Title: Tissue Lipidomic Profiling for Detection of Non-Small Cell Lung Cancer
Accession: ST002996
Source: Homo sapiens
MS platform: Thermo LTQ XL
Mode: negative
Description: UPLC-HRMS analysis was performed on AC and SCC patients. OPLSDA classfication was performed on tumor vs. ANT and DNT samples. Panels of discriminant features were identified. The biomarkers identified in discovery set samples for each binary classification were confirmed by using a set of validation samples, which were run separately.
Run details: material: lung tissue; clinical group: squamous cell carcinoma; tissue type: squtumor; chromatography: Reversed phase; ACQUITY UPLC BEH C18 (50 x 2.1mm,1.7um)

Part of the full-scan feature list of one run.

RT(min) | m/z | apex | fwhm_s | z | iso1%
1.84 | 151.0502 | 5.9e4 | 28 | - | -
1.84 | 124.0027 | 5.8e4 | 21 | - | -
1.84 | 173.0712 | 4.9e4 | 17 | - | -
1.84 | 151.0390 | 4.9e4 | 18 | - | -
1.84 | 247.8097 | 4.7e4 | 16 | - | -
1.88 | 119.0238 | 5.6e5 | 206 | - | -
1.88 | 490.3305 | 4.3e5 | 13 | 1 | 24
1.88 | 305.2487 | 1.8e5 | 14 | - | -
1.88 | 209.0662 | 8.9e4 | 95 | - | -
1.88 | 149.0233 | 5.3e4 | 23 | - | -
1.88 | 116.0793 | 5.2e4 | 7 | - | -
1.88 | 214.0252 | 4.7e4 | 16 | - | -
1.91 | 912.9235 | 3.7e5 | 11 | - | -
1.91 | 129.0545 | 1.2e5 | 257 | - | -
1.91 | 578.3467 | 9.4e4 | 12 | - | -
1.91 | 1026.9149 | 9.3e4 | 7 | - | -
1.91 | 253.0441 | 4.8e4 | 9 | - | -
1.93 | 494.3257 | 2.1e5 | 14 | - | -
1.93 | 118.0285 | 6.9e4 | 21 | - | -
1.93 | 122.0316 | 5.1e4 | 18 | - | -
1.96 | 299.2593 | 4.7e5 | 21 | - | -
1.96 | 144.1018 | 2.5e5 | 10 | - | -
1.96 | 356.2632 | 1.9e5 | 24 | - | -
1.96 | 357.3014 | 1.2e5 | 10 | - | -
1.96 | 456.4065 | 1.1e5 | 9 | - | -
1.96 | 454.3906 | 7.6e4 | 10 | - | -
2.00 | 107.0237 | 5.1e5 | 95 | - | -
2.00 | 188.0920 | 9.4e4 | 10 | - | -
2.00 | 219.0410 | 7.1e4 | 9 | - | -
2.00 | 214.0727 | 5.4e4 | 24 | - | -
2.00 | 117.0275 | 5.1e4 | 14 | - | -
2.02 | 489.3241 | 5.9e4 | 8 | - | -
2.02 | 890.5411 | 5.9e4 | 15 | - | -
2.02 | 700.9085 | 5.4e4 | 15 | - | -
2.02 | 234.0417 | 4.9e4 | 10 | - | -
2.02 | 120.0272 | 4.9e4 | 21 | - | -
2.04 | 338.2527 | 6.2e4 | 11 | - | -
2.06 | 197.9625 | 9.6e4 | 24 | - | -
2.06 | 1110.9156 | 6.9e4 | 7 | - | -
2.06 | 199.0254 | 6.1e4 | 24 | - | -
2.08 | 552.4275 | 1.4e5 | 9 | - | -
2.08 | 313.0785 | 1.0e5 | 6 | - | -
2.08 | 165.0402 | 8.6e4 | 14 | - | -
2.08 | 442.1206 | 5.3e4 | 22 | - | -
2.10 | 195.0245 | 1.7e5 | 7 | - | -
2.10 | 154.9726 | 1.6e5 | 10 | - | -
2.10 | 152.9770 | 1.3e5 | 13 | - | -
2.10 | 363.3272 | 9.1e4 | 10 | - | -
2.10 | 178.0613 | 6.1e4 | 28 | - | -
2.12 | 411.2922 | 1.9e5 | 10 | - | -
2.12 | 503.3400 | 1.1e5 | 9 | - | -
2.12 | 389.2735 | 8.4e4 | 17 | - | -
2.12 | 226.0729 | 7.0e4 | 7 | - | -
2.12 | 421.2732 | 5.7e4 | 13 | - | -
2.14 | 505.3557 | 1.4e5 | 7 | - | -
2.14 | 327.2543 | 1.0e5 | 21 | - | -
2.14 | 355.1585 | 1.0e5 | 9 | - | -
2.14 | 438.3069 | 8.4e4 | 8 | - | -
2.14 | 544.4223 | 5.7e4 | 15 | - | -
2.14 | 463.2892 | 5.5e4 | 12 | - | -
2.14 | 125.0344 | 4.9e4 | 24 | - | -
2.16 | 405.1083 | 4.0e5 | 167 | - | -
2.16 | 255.2329 | 3.5e5 | 12 | 1 | 21
2.16 | 435.2885 | 2.5e5 | 12 | - | -
2.16 | 413.3081 | 1.9e5 | 9 | - | -
2.16 | 507.3143 | 1.5e5 | 7 | - | -
2.16 | 353.2701 | 1.4e5 | 12 | - | -
2.16 | 309.1744 | 1.3e5 | 19 | - | -
2.16 | 236.1052 | 1.2e5 | 18 | - | -
2.16 | 367.2645 | 1.2e5 | 14 | - | -
2.16 | 343.2505 | 9.8e4 | 9 | - | -
2.16 | 433.1136 | 9.7e4 | 7 | - | -
2.16 | 479.2980 | 7.7e4 | 6 | - | -
2.16 | 339.1105 | 7.2e4 | 10 | - | -
2.16 | 149.0458 | 7.2e4 | 163 | - | -
2.16 | 516.3459 | 7.0e4 | 15 | - | -
2.16 | 501.1637 | 6.5e4 | 19 | - | -
2.16 | 156.0305 | 6.0e4 | 124 | - | -
2.16 | 394.3329 | 5.8e4 | 6 | - | -
2.16 | 187.0504 | 5.6e4 | 44 | - | -
2.16 | 399.1317 | 5.0e4 | 11 | - | -
2.18 | 342.1294 | 3.0e5 | 15 | 1 | 27
2.18 | 311.1157 | 2.0e5 | 12 | - | -
2.18 | 384.2944 | 1.9e5 | 9 | - | -
2.18 | 437.3046 | 1.6e5 | 13 | - | -
2.18 | 184.0619 | 1.4e5 | 68 | - | -
2.18 | 539.4321 | 1.0e5 | 14 | - | -
2.18 | 337.2059 | 1.0e5 | 9 | - | -
2.18 | 406.2716 | 9.3e4 | 8 | - | -
2.18 | 297.1530 | 8.4e4 | 15 | - | -
2.18 | 310.1317 | 8.4e4 | 13 | - | -
2.18 | 206.0714 | 7.9e4 | 13 | - | -
2.18 | 234.0781 | 6.7e4 | 30 | - | -
2.18 | 310.1196 | 6.6e4 | 8 | - | -
2.18 | 311.2020 | 6.4e4 | 9 | - | -
2.18 | 124.0392 | 6.3e4 | 21 | - | -
2.18 | 351.2908 | 5.9e4 | 6 | - | -
2.18 | 493.3899 | 5.3e4 | 6 | - | -
2.19 | 293.1757 | 5.4e5 | 14 | - | -
2.19 | 325.1845 | 5.1e5 | 14 | 1 | 18
